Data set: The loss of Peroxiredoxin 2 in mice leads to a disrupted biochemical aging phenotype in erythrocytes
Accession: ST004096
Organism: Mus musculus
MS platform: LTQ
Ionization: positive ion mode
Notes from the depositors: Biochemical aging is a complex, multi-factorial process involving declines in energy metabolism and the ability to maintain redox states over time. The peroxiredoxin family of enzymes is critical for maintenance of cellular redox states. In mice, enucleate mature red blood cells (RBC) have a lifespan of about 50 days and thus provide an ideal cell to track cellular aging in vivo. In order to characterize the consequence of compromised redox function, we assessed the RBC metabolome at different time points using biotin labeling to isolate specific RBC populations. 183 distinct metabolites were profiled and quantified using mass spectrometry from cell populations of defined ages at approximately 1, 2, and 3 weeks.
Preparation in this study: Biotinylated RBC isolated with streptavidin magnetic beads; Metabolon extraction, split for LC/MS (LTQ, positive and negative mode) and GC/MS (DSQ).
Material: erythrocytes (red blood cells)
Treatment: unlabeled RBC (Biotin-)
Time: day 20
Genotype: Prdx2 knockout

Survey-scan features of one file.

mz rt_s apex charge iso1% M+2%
374.8 42 5.6e5 1 13 6
205.1 42 5.4e5 1 14 -
201.9 42 4.7e5 1 14 -
169.2 42 3.1e5 - - -
176.1 42 1.9e5 - - -
146.1 43 7.4e5 - - -
132.1 44 6.1e5 - - -
116.1 45 8.7e5 1 8 -
162.1 45 1.1e5 - - -
230.1 47 1.3e6 1 13 5
457.1 47 2.7e5 1 29 -
459.1 48 1.1e5 1 23 10
160.1 54 1.4e6 1 9 -
118.1 59 3.5e5 - - -
219.1 60 9.3e4 1 16 -
130.1 62 1.2e5 - - -
204.1 63 6.9e6 1 11 1
338.8 65 3.3e5 1 17 4
170.1 66 1.2e7 1 9 1
348.1 66 1.6e6 1 12 2
694.7 66 9.3e4 1 24 -
153.1 68 3.7e7 1 6 5
304.7 68 9.8e5 1 10 11
338.0 68 5.1e5 - - -
150.1 68 7.3e5 - - -
308.1 70 2.2e7 1 12 6
614.8 70 1.7e6 1 25 11
921.7 70 5.3e5 1 58 25
114.2 70 2.8e5 1 10 -
614.2 70 1.4e5 - - -
123.1 70 2.5e6 1 8 -
137.1 71 5.9e5 1 9 -
664.0 74 1.2e6 1 27 6
332.7 74 1.8e5 - - -
262.1 75 2.3e5 1 14 4
248.1 75 1.4e5 1 12 9
202.1 76 2.0e5 1 17 -
209.9 76 9.9e4 - - -
124.1 78 1.2e6 1 6 1
107.1 78 6.6e5 1 5 3
138.9 79 3.8e5 1 7 -
130.1 79 2.8e5 - - -
146.9 79 2.1e5 - - -
705.5 80 1.1e5 - - -
307.2 81 1.9e7 1 13 1
186.1 81 9.9e6 1 10 1
613.2 81 7.1e6 1 26 13
920.1 81 2.4e5 1 32 -
370.9 81 9.4e4 1 32 16
185.2 81 5.5e5 - - -
182.2 81 2.2e5 - - -
428.8 81 1.1e5 1 37 -
359.3 82 1.0e5 1 29 7
388.2 84 1.2e5 1 13 -
218.1 85 8.8e5 1 12 3
322.1 86 1.3e5 1 16 -
132.1 87 5.5e5 1 10 -
138.2 90 1.3e5 - - -
135.1 91 4.0e7 1 7 1
268.9 91 1.1e6 1 20 3
529.0 91 2.0e5 1 27 9
268.2 91 1.9e5 - - -
132.1 91 9.6e5 1 11 -
126.1 93 1.1e5 - - -
181.1 93 1.1e5 - - -
152.1 98 1.3e5 - - -
323.2 98 1.0e5 - - -
168.1 100 1.1e5 - - -
232.2 111 1.1e5 - - -
174.1 111 2.9e7 1 9 1
347.0 111 9.9e5 1 18 4
346.2 111 2.3e5 - - -
173.3 112 1.9e6 - - -
172.3 112 1.8e5 - - -
247.1 113 1.4e5 1 17 -
166.1 113 6.2e5 1 17 -
100.1 114 1.6e5 - - -
436.1 118 1.2e5 1 23 11
212.0 119 1.2e5 - - -
226.0 119 1.1e5 1 14 -
195.1 119 1.1e5 - - -
220.1 123 1.4e5 1 16 -
195.9 127 1.6e5 - - -
279.6 128 1.1e5 1 31 -
129.1 131 1.1e5 - - -
210.1 133 2.0e7 1 12 2
419.0 133 1.0e6 1 27 5
418.2 133 3.6e5 - - -
209.3 134 1.9e6 - - -
298.1 135 1.1e5 1 17 -
205.1 135 1.7e5 - - -
270.0 136 1.0e5 1 15 14
130.2 138 1.1e6 1 11 -
240.0 139 1.2e5 1 14 -
300.3 140 9.6e4 - - -
124.1 146 1.0e5 - - -
468.0 148 1.1e5 1 24 13
114.1 150 5.5e5 1 10 -
314.1 150 1.1e5 1 23 -
197.0 155 3.5e5 - - -
